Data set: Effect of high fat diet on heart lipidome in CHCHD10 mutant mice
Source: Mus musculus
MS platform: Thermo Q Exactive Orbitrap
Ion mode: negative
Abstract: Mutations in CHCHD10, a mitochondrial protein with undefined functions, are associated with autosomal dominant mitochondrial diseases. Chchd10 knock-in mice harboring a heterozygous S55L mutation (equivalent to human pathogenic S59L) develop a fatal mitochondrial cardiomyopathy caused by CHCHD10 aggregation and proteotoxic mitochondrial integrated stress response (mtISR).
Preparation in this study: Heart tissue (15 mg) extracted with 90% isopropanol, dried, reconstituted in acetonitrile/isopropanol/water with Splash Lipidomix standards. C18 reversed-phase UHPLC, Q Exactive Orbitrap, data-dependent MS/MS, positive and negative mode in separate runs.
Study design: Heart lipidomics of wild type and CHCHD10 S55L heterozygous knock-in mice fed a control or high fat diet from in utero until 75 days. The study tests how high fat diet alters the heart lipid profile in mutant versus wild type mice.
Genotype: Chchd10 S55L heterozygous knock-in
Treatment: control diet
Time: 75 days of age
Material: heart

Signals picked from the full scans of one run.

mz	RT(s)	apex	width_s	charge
798.561	1252	1.2e5	20	1
967.636	1253	5.7e5	12	1
807.610	1253	2.0e5	12	1
984.626	1253	1.9e5	13	1
792.593	1253	1.8e5	9	1
1035.624	1253	1.2e5	13	1
848.582	1253	9.8e4	8	1
870.667	1253	9.7e4	8	1
895.628	1253	9.5e4	12	1
983.616	1253	9.4e4	21	-
957.607	1253	7.7e4	13	1
1029.606	1253	6.5e4	12	-
822.566	1255	1.5e5	13	1
933.630	1255	1.2e5	13	1
906.610	1255	9.1e4	13	1
974.595	1255	5.3e4	8	-
612.558	1256	6.7e5	8	1
629.549	1256	5.3e5	8	1
1052.614	1256	5.8e4	13	-
1237.761	1257	1.2e5	25	-
954.644	1257	1.1e5	12	1
903.647	1257	8.7e4	11	1
1211.749	1258	5.1e5	27	1
673.574	1258	1.6e5	16	-
1296.727	1258	7.1e4	11	1
769.624	1259	3.0e5	9	1
1031.734	1259	1.8e5	11	1
1279.736	1259	8.8e4	13	1
848.618	1262	2.5e5	9	1
907.695	1262	1.9e5	13	1
692.545	1262	1.8e5	8	1
866.591	1262	1.0e5	31	1
798.603	1263	6.0e5	25	1
656.585	1263	1.9e5	16	-
694.582	1263	1.2e5	9	-
872.580	1263	1.1e5	9	1
578.552	1263	1.0e5	7	1
756.590	1264	6.0e5	22	1
676.589	1264	3.9e5	18	1
666.561	1264	8.3e4	24	-
794.608	1264	6.2e4	8	1
824.578	1264	5.4e4	14	-
814.559	1265	3.7e5	11	1
854.593	1265	1.3e5	28	-
809.568	1265	8.5e4	9	1
674.578	1265	7.0e4	18	-
899.537	1265	6.9e4	7	1
856.550	1265	6.4e4	9	-
976.551	1265	5.7e4	11	1
857.566	1266	3.4e5	12	1
831.552	1266	2.4e5	11	1
908.562	1266	2.0e5	12	1
743.609	1266	1.7e5	12	1
928.682	1266	1.6e5	9	1
830.545	1266	1.4e5	9	-
750.636	1266	1.3e5	9	1
875.727	1266	9.4e4	9	1
882.546	1266	9.3e4	9	1
691.465	1266	7.5e4	11	-
646.556	1266	6.7e4	18	-
727.545	1266	6.3e4	11	-
1036.752	1266	5.9e4	7	-
936.670	1266	5.7e4	8	-
903.761	1266	5.4e4	8	-
1004.727	1268	4.5e5	9	1
653.584	1268	2.5e5	9	1
876.679	1268	2.2e5	11	-
563.551	1268	1.6e5	9	-
835.583	1268	1.5e5	11	1
889.745	1268	1.1e5	7	1
709.552	1268	1.0e5	8	1
1238.764	1268	9.7e4	25	1
890.592	1268	9.3e4	7	1
944.666	1268	9.2e4	11	-
657.588	1268	9.0e4	16	-
925.553	1268	8.9e4	11	-
1241.797	1268	8.0e4	16	1
703.568	1268	7.7e4	8	-
1072.713	1268	7.7e4	8	1
1463.959	1268	7.5e4	22	1
1021.717	1268	7.4e4	8	1
1203.783	1268	7.1e4	13	1
741.559	1268	7.1e4	8	-
994.697	1268	7.1e4	5	-
1337.146	1268	6.9e4	6	-
737.596	1268	6.6e4	15	1
922.661	1269	2.5e5	9	1
742.577	1269	2.1e5	11	1
1180.794	1269	2.0e5	9	1
718.562	1269	1.5e5	12	1
604.566	1269	9.1e4	8	-
1177.767	1269	6.1e4	12	-
990.649	1269	6.1e4	7	-
844.646	1270	5.0e5	8	-
848.584	1270	1.3e5	9	1
865.570	1270	9.5e4	9	-
939.685	1270	8.6e4	12	1
1081.748	1270	7.0e4	13	1
871.695	1271	4.0e5	14	1
824.617	1271	2.5e5	11	1
